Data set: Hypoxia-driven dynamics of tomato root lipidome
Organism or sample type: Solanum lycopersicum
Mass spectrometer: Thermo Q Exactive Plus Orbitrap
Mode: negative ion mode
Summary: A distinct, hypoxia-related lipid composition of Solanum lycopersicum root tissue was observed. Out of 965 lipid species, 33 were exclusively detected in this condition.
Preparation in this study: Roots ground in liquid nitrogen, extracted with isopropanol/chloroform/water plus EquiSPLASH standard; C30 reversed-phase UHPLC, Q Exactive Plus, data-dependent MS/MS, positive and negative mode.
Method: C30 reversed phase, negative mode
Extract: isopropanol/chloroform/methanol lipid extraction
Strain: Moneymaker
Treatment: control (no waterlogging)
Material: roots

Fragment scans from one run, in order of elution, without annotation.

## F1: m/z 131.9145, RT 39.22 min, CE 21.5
99.924/60
100.932/56
115.919/1000

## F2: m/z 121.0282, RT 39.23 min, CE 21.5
70.007/184
70.011/150
94.028/57
99.866/36
121.028/1000

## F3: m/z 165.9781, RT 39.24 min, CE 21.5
70.012/6
70.016/44
165.978/1000

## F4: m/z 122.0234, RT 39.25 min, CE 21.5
52.642/61
58.931/55
70.812/331
94.028/465
115.619/65
122.024/1000

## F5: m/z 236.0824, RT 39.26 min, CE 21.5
91.930/185
103.919/288
110.897/107
122.908/106
145.929/134
174.009/275
176.024/736
178.040/1000
230.895/110
236.084/152

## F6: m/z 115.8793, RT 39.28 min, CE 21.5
70.883/89
99.924/1000
115.877/47

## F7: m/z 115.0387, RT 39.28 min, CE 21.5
68.994/34
97.930/94
99.924/1000

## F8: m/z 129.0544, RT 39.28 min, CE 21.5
84.984/221
85.028/728
99.924/1000
101.023/236

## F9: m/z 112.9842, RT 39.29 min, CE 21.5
68.994/1000
112.984/96

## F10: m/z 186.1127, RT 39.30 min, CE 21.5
61.068/18
99.924/26
125.096/600
142.897/103
150.198/23
158.892/169
169.087/42
186.113/1000

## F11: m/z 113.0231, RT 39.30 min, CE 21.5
68.994/1000

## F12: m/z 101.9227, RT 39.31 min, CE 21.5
99.924/1000
101.923/631
